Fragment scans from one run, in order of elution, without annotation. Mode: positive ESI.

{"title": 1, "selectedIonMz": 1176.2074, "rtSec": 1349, "peaks": {"683.0433": 0.03, "697.0412": 0.02, "817.0895": 0.03, "877.1674": 0.07, "882.6270": 0.03, "951.1841": 0.10, "965.2432": 0.33, "1039.1443": 0.66, "1053.1248": 0.40, "1069.3107": 0.14, "1088.1935": 0.10, "1126.6715": 0.12, "1127.3717": 1.00, "1141.3577": 0.12, "1143.2289": 0.40, "1158.6945": 0.12, "1159.3813": 0.41, "1160.2521": 0.04}}

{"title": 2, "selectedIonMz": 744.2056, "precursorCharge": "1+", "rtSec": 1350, "peaks": {"147.0658": 0.12, "149.0450": 0.69, "167.0556": 0.12, "207.0327": 0.07, "221.0846": 0.48, "225.0433": 0.32, "239.0952": 0.17, "281.0514": 1.00, "285.0100": 0.17, "299.0621": 0.94, "326.9664": 0.10, "341.0182": 0.74, "344.9769": 0.20, "355.0706": 0.49, "359.0290": 0.70, "415.0373": 0.63, "429.0891": 0.18, "475.0040": 0.07}}

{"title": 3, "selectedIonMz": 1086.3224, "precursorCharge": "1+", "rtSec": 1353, "peaks": {"267.0970": 0.08, "281.1639": 0.26, "341.1249": 0.20, "355.0792": 1.00, "371.2002": 0.19, "415.1783": 0.08, "429.1121": 0.81, "445.1974": 0.13, "503.1577": 0.69, "577.1557": 0.24, "982.2325": 0.25, "996.3254": 0.09, "1036.2482": 0.19, "1037.3455": 0.82, "1050.5446": 0.08, "1051.4058": 0.29, "1053.3728": 0.08, "1070.3761": 0.14}}

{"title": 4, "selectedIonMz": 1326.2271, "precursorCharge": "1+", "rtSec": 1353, "peaks": {"863.1960": 0.16, "1026.3450": 0.18, "1086.0540": 0.18, "1114.1113": 0.51, "1131.2747": 0.14, "1187.1378": 0.28, "1188.2712": 1.00, "1202.3268": 0.81, "1204.3717": 0.50, "1220.1508": 0.28, "1242.2471": 0.21, "1256.1418": 0.14, "1275.8412": 0.71, "1276.4664": 0.43, "1283.1115": 0.15, "1292.0953": 0.15, "1309.1204": 0.23, "1309.7734": 0.18}}

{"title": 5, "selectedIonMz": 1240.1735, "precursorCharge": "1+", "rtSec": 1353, "peaks": {"940.0192": 0.04, "941.0691": 0.04, "1013.2827": 0.05, "1015.0034": 0.06, "1027.0311": 0.04, "1028.1012": 0.04, "1029.1376": 0.18, "1102.3315": 0.11, "1103.1354": 0.50, "1115.2092": 0.04, "1116.2137": 0.07, "1117.1821": 0.41, "1133.1324": 0.11, "1190.1875": 0.09, "1191.1056": 1.00, "1205.1473": 0.42, "1207.2158": 0.20, "1223.0413": 0.80}}

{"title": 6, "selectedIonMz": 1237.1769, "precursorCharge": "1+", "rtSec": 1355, "peaks": {"1013.0865": 0.13, "1027.2146": 0.17, "1100.1322": 0.10, "1101.2371": 0.55, "1102.0547": 0.04, "1113.6975": 0.04, "1114.5074": 0.08, "1115.2013": 0.35, "1130.5203": 0.05, "1131.3027": 0.13, "1189.1246": 1.00, "1203.1584": 0.47, "1204.4041": 0.05, "1205.2482": 0.16, "1220.6393": 0.10, "1221.3204": 0.42, "1222.1399": 0.03, "1222.9673": 0.03}}

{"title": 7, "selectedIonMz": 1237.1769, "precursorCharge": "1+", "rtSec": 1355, "peaks": {"744.5638": 0.03, "938.0820": 0.04, "966.5443": 0.02, "1012.0612": 0.09, "1026.1112": 0.16, "1099.4275": 0.15, "1100.1494": 0.59, "1101.2134": 0.02, "1114.0272": 0.51, "1116.2197": 0.03, "1130.1970": 0.08, "1187.0717": 0.10, "1188.1077": 1.00, "1202.1151": 0.43, "1202.8633": 0.04, "1204.1234": 0.26, "1219.2841": 0.10, "1220.2209": 0.69}}

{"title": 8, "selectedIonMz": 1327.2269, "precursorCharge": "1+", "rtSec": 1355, "peaks": {"1027.9718": 0.19, "1088.0886": 0.18, "1102.1559": 0.37, "1115.2509": 0.23, "1116.1661": 0.54, "1189.3138": 0.30, "1190.1664": 0.89, "1203.3662": 0.17, "1204.2411": 0.14, "1206.0448": 0.31, "1222.1089": 0.33, "1264.2701": 0.13, "1277.0709": 0.20, "1278.0601": 1.00, "1293.2827": 0.14, "1294.1938": 0.52, "1296.2117": 0.09, "1312.3109": 0.09}}

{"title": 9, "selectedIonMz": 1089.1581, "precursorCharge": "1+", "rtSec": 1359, "peaks": {"355.1070": 0.01, "834.6849": 0.02, "837.0301": 0.01, "880.2686": 0.03, "893.9067": 0.02, "966.3047": 0.01, "967.2452": 0.05, "968.1974": 0.27, "1032.0157": 0.01, "1039.6451": 0.01, "1054.3146": 0.04, "1055.3663": 0.08, "1056.2538": 1.00, "1057.3501": 0.01, "1070.3086": 0.01, "1072.1742": 0.72}}

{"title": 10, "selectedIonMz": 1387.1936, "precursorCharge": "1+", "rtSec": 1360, "peaks": {"833.9231": 0.06, "1026.2990": 0.05, "1087.1619": 0.06, "1161.0459": 0.26, "1174.9802": 0.12, "1191.2124": 0.13, "1235.2155": 0.07, "1246.9172": 0.05, "1248.1271": 0.24, "1249.2141": 0.91, "1262.4791": 0.09, "1263.2584": 0.36, "1264.7124": 0.05, "1265.4396": 0.11, "1280.4946": 0.05, "1281.4133": 0.09, "1337.0359": 1.00, "1353.1117": 0.41}}

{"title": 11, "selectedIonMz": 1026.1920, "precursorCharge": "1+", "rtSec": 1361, "peaks": {"149.0449": 1.00, "221.0848": 0.50, "222.0854": 0.18, "239.0951": 0.22, "281.0515": 0.21, "400.9844": 0.27, "460.9514": 0.33, "461.9512": 0.19, "534.9719": 0.19, "535.9725": 0.32, "594.9372": 0.35, "595.9377": 0.36, "655.8998": 0.30, "669.9590": 0.18, "728.9248": 0.39, "729.9231": 1.00, "743.9725": 0.21, "850.8549": 0.29}}

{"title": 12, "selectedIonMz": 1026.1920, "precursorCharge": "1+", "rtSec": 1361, "peaks": {"818.0270": 0.02, "832.1551": 0.03, "905.1739": 0.04, "906.1106": 0.26, "920.1782": 0.01, "939.0069": 0.01, "992.7173": 0.02, "994.0881": 1.00, "994.7496": 0.03, "1010.0795": 0.12}}

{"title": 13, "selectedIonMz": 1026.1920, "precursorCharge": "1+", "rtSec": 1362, "peaks": {"147.0658": 0.15, "149.0449": 0.77, "167.0556": 0.14, "221.0845": 0.46, "225.0433": 0.19, "239.0951": 0.20, "281.0514": 0.18, "299.0619": 0.17, "359.0286": 0.14, "400.9844": 0.29, "460.9514": 0.35, "534.9698": 0.38, "594.9368": 0.53, "608.9902": 0.16, "654.9037": 0.33, "668.9567": 0.17, "728.9233": 1.00, "742.9735": 0.24}}

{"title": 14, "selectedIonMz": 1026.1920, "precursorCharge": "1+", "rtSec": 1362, "peaks": {"817.1008": 0.02, "831.1318": 0.03, "905.1166": 0.29, "919.2728": 0.01, "938.0652": 0.01, "993.1579": 1.00, "994.0729": 0.01, "1009.1589": 0.12}}

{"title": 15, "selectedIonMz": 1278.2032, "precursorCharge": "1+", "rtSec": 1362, "peaks": {"309.3015": 0.65, "606.2417": 0.58, "621.6000": 0.60, "668.9360": 0.53, "686.5345": 0.44, "812.7851": 0.55, "815.7474": 0.50, "834.6837": 0.40, "1147.7906": 0.54, "1159.1714": 0.65, "1180.5656": 0.81, "1190.0669": 0.69, "1191.0238": 1.00, "1194.1982": 0.49, "1203.0662": 0.56, "1220.7284": 0.46, "1222.1183": 0.94, "1261.0543": 0.48}}

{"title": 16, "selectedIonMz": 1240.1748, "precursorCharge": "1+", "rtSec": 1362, "peaks": {"833.8035": 0.09, "1015.1332": 0.08, "1028.9440": 0.15, "1101.8607": 0.06, "1103.1710": 0.67, "1116.4729": 0.17, "1117.2286": 0.35, "1131.1483": 0.08, "1133.2635": 0.12, "1179.9836": 0.08, "1182.2186": 0.17, "1189.9731": 0.10, "1191.1895": 1.00, "1205.0778": 0.27, "1206.0148": 0.07, "1207.1453": 0.50, "1222.2087": 0.12, "1223.2838": 0.39}}

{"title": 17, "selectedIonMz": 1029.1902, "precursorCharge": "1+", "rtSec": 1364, "peaks": {"820.0478": 0.02, "834.1059": 0.03, "906.2548": 0.03, "907.2787": 0.06, "908.1319": 0.24, "922.2182": 0.01, "996.0961": 1.00, "997.1281": 0.01, "1012.0872": 0.15}}

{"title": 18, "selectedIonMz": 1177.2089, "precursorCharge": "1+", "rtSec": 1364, "peaks": {"879.2236": 0.04, "953.2242": 0.16, "965.2126": 0.04, "966.4377": 0.05, "967.2213": 0.17, "1039.4810": 0.03, "1040.1953": 0.06, "1041.3217": 0.42, "1054.4470": 0.08, "1055.2750": 0.21, "1128.6217": 0.07, "1129.3677": 0.60, "1142.7020": 0.20, "1143.3718": 1.00, "1144.7415": 0.04, "1145.4165": 0.11, "1160.6029": 0.06, "1161.4039": 0.24}}

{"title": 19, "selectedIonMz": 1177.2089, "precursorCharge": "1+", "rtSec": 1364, "peaks": {"683.1758": 0.02, "878.1700": 0.02, "951.1055": 0.05, "952.0910": 0.08, "965.3232": 0.04, "966.1201": 0.10, "1039.3281": 0.06, "1040.2205": 0.37, "1053.1927": 0.02, "1054.2382": 0.12, "1070.1002": 0.04, "1126.7594": 0.02, "1128.1436": 0.42, "1128.7439": 0.01, "1142.2006": 1.00, "1144.2396": 0.10, "1159.6721": 0.07, "1160.3522": 0.29}}

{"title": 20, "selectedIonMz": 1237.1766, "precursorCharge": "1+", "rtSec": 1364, "peaks": {"685.1437": 0.08, "818.2043": 0.16, "833.3085": 0.46, "893.4626": 0.12, "939.3565": 0.12, "967.0510": 0.09, "985.6047": 0.13, "1013.0794": 0.17, "1100.1293": 0.20, "1101.3021": 0.29, "1115.2079": 0.56, "1188.1327": 0.10, "1189.2622": 0.34, "1190.7787": 0.13, "1203.2673": 0.55, "1205.1837": 1.00, "1220.3379": 0.21, "1221.2218": 0.19}}

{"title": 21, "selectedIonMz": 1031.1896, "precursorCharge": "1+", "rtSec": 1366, "peaks": {"149.0450": 1.00, "150.0435": 0.27, "151.0415": 0.28, "221.0845": 0.41, "223.0801": 0.20, "239.0946": 0.18, "462.9500": 0.18, "463.9463": 0.19, "537.9713": 0.20, "596.9353": 0.24, "597.9385": 0.34, "598.9285": 0.19, "657.9059": 0.18, "659.8942": 0.19, "731.9223": 0.57, "732.9212": 0.72, "733.9202": 0.89, "747.9710": 0.19}}

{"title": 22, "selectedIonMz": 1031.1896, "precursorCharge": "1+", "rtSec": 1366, "peaks": {"822.1725": 0.02, "836.2056": 0.02, "908.2391": 0.04, "909.3091": 0.08, "910.2282": 0.20, "924.3262": 0.02, "996.6883": 0.02, "998.1677": 1.00, "998.9528": 0.02, "1013.0473": 0.02, "1014.2209": 0.16}}

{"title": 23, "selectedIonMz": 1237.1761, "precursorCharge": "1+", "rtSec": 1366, "peaks": {"802.5497": 0.47, "830.1382": 0.34, "832.4888": 0.31, "862.7892": 0.39, "1048.7208": 0.39, "1095.7417": 0.30, "1100.1722": 0.88, "1114.1995": 0.61, "1124.7484": 0.36, "1151.7325": 0.24, "1173.9863": 0.35, "1178.8699": 0.72, "1187.4327": 0.28, "1188.2302": 0.99, "1204.2473": 0.85, "1206.4567": 0.22, "1218.9615": 1.00, "1220.1066": 1.00}}

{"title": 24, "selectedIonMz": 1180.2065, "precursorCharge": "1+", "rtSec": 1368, "peaks": {"881.1937": 0.04, "955.1956": 0.12, "967.2892": 0.05, "968.1866": 0.06, "969.2563": 0.12, "1041.3390": 0.04, "1042.3658": 0.13, "1043.1940": 0.44, "1056.3560": 0.05, "1057.2762": 0.15, "1073.2314": 0.04, "1130.6885": 0.16, "1131.2957": 0.49, "1145.1760": 1.00, "1146.2817": 0.08, "1147.2767": 0.14, "1162.0035": 0.08, "1163.2635": 0.32}}

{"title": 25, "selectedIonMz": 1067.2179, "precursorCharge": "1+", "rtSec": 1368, "peaks": {"771.7556": 0.38, "786.5909": 0.21, "906.7618": 0.13, "955.4237": 0.25, "967.1049": 0.13, "980.0846": 0.41, "982.6683": 0.23, "986.9256": 0.13, "1005.7424": 0.13, "1007.8269": 0.28, "1010.0383": 0.15, "1010.9113": 0.33, "1011.7539": 0.39, "1012.8344": 1.00, "1023.6483": 0.26, "1032.8129": 0.18, "1049.8413": 0.13, "1059.3662": 0.19}}

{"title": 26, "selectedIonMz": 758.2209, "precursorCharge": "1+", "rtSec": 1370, "peaks": {"147.0658": 0.12, "149.0450": 0.67, "167.0556": 0.11, "207.0327": 0.07, "221.0846": 0.50, "225.0433": 0.33, "239.0953": 0.19, "281.0514": 1.00, "285.0099": 0.15, "299.0621": 0.88, "326.9663": 0.11, "341.0181": 0.71, "344.9769": 0.20, "355.0705": 0.51, "359.0289": 0.64, "415.0373": 0.65, "429.0890": 0.20, "475.0040": 0.08}}

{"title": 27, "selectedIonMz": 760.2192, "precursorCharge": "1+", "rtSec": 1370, "peaks": {"149.0450": 0.95, "221.0845": 0.56, "225.0433": 0.36, "281.0514": 1.00, "282.0518": 0.39, "283.0487": 0.42, "299.0620": 0.85, "300.0623": 0.32, "301.0594": 0.40, "341.0179": 0.54, "342.0184": 0.31, "343.0162": 0.37, "355.0705": 0.39, "357.0679": 0.29, "359.0289": 0.51, "361.0265": 0.38, "415.0371": 0.34, "417.0354": 0.47}}

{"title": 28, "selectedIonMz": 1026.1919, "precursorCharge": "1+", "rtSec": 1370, "peaks": {"149.0449": 0.76, "167.0549": 0.12, "221.0844": 0.42, "225.0441": 0.14, "239.0945": 0.13, "281.0515": 0.20, "299.0620": 0.15, "341.0178": 0.12, "344.9773": 0.12, "400.9845": 0.22, "460.9525": 0.29, "534.9709": 0.37, "594.9369": 0.53, "608.9869": 0.14, "654.9061": 0.30, "668.9579": 0.20, "728.9236": 1.00, "742.9706": 0.24}}

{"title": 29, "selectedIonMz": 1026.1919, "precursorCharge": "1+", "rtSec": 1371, "peaks": {"817.1075": 0.03, "831.1985": 0.03, "905.1408": 0.33, "919.0955": 0.02, "993.1785": 1.00, "1009.1242": 0.18}}

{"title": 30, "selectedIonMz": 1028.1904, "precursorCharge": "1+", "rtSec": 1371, "peaks": {"819.0663": 0.02, "833.1481": 0.03, "905.0240": 0.02, "906.2638": 0.06, "907.1448": 0.34, "921.2539": 0.03, "994.5760": 0.24, "995.2291": 1.00, "995.9977": 0.01, "1010.1584": 0.02, "1011.1584": 0.20}}

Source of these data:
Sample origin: Homo sapiens
Acquired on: LTQ Orbitrap Velos
Study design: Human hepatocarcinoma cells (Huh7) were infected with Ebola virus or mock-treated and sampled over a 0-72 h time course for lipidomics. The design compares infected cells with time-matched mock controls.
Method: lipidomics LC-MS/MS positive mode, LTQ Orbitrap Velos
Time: 8 h
Extract: chloroform/methanol lipid phase (MPLEx)
Material: hepatocarcinoma cell line cells
Treatment: Ebola virus infection
Project: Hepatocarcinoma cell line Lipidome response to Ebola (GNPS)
